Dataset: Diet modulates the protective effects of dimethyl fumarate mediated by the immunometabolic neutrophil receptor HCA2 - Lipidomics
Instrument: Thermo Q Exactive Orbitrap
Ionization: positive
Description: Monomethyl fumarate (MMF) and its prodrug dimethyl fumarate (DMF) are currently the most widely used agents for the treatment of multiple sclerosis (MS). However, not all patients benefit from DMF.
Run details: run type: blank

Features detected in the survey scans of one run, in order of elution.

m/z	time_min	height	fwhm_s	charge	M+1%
897.512	4.07	3.0e4	9	1	68
435.367	4.09	1.2e5	8	1	24
691.417	4.09	9.7e4	7	1	43
707.392	4.09	4.8e4	7	1	42
686.462	4.09	4.1e4	8	1	51
524.451	4.09	2.2e4	8	-	-
714.536	4.12	5.9e4	8	1	44
468.347	4.12	3.1e4	8	-	-
417.335	4.12	2.5e4	10	-	-
457.328	4.14	1.2e5	8	1	27
353.266	4.14	6.4e4	7	-	-
670.510	4.14	5.9e4	8	1	34
818.619	4.14	4.1e4	8	1	41
406.328	4.16	2.2e5	66	1	24
391.341	4.16	2.2e5	8	1	25
442.331	4.16	2.1e5	8	1	32
282.278	4.16	2.0e5	8	1	20
408.367	4.16	9.6e4	8	1	18
774.593	4.16	5.3e4	10	1	45
304.260	4.16	5.0e4	8	-	-
484.342	4.16	3.8e4	8	-	-
563.550	4.16	3.4e4	6	-	-
361.307	4.16	2.7e4	30	-	-
1043.607	4.16	2.6e4	6	-	-
604.406	4.16	2.2e4	16	-	-
749.661	4.18	1.1e5	5	1	47
626.482	4.18	5.9e4	8	-	-
278.208	4.18	4.4e4	5	-	-
667.597	4.18	4.2e4	7	-	-
402.299	4.18	4.0e4	7	-	-
385.318	4.18	3.1e4	7	-	-
482.326	4.18	2.3e4	5	-	-
642.388	4.21	1.2e5	9	1	26
730.566	4.21	8.6e4	9	1	48
339.325	4.21	6.0e4	28	-	-
288.231	4.21	3.7e4	8	-	-
696.524	4.21	3.5e4	15	1	44
740.551	4.21	3.3e4	13	-	-
479.310	4.21	3.0e4	9	-	-
623.452	4.21	2.8e4	10	-	-
445.374	4.23	2.2e5	12	1	28
368.315	4.23	1.9e5	8	1	26
334.307	4.23	1.6e5	8	1	26
686.540	4.23	1.1e5	8	1	39
635.495	4.23	1.1e5	8	1	32
445.398	4.23	8.8e4	9	1	39
340.393	4.23	7.5e4	9	-	-
347.315	4.23	6.8e4	8	-	-
612.269	4.23	6.2e4	8	-	-
582.456	4.23	4.6e4	9	-	-
809.597	4.23	4.5e4	6	-	-
680.256	4.23	4.5e4	8	-	-
791.646	4.23	4.1e4	9	1	44
422.266	4.23	3.9e4	9	-	-
601.438	4.23	2.9e4	8	2	76
294.167	4.23	2.8e4	8	-	-
459.415	4.23	2.7e4	8	-	-
579.425	4.23	2.6e4	15	2	67
762.261	4.23	2.4e4	8	-	-
466.266	4.23	2.4e4	6	-	-
338.341	4.25	2.8e5	66	1	23
355.069	4.25	1.1e5	8	1	26
445.119	4.25	6.7e4	8	1	45
350.304	4.25	4.5e4	9	-	-
652.498	4.25	3.4e4	9	-	-
385.043	4.25	3.2e4	8	-	-
748.245	4.25	3.0e4	8	-	-
593.156	4.25	2.5e4	6	-	-
321.315	4.25	2.3e4	56	-	-
378.276	4.25	2.2e4	8	-	-
606.412	4.25	2.2e4	9	-	-
371.100	4.29	1.2e5	9	1	32
642.514	4.29	1.1e5	8	1	32
971.585	4.29	1.0e5	10	1	52
966.629	4.29	9.0e4	10	1	49
656.225	4.29	7.2e4	6	1	55
633.149	4.29	6.6e4	8	1	54
444.378	4.29	3.7e4	9	-	-
694.464	4.29	3.6e4	7	-	-
415.126	4.29	2.6e4	8	-	-
982.623	4.29	2.6e4	12	1	66
1096.790	4.29	2.6e4	12	-	-
987.577	4.29	2.4e4	15	-	-
608.472	4.29	2.2e4	20	-	-
557.913	4.29	2.2e4	5	-	-
598.488	4.31	1.1e5	8	1	33
465.318	4.31	5.9e4	16	1	30
483.344	4.31	5.2e4	17	-	-
1052.765	4.31	3.4e4	16	-	-
535.399	4.31	3.2e4	13	-	-
883.532	4.31	3.2e4	6	-	-
468.346	4.33	9.8e4	8	1	34
1008.738	4.33	4.2e4	14	1	60
513.387	4.33	2.6e4	8	-	-
554.462	4.36	1.2e5	7	1	36
314.283	4.36	6.1e4	10	1	30
278.208	4.36	4.2e4	7	-	-
294.203	4.36	3.0e4	6	-	-
964.713	4.38	6.9e4	10	1	61
491.373	4.38	3.5e4	11	2	60
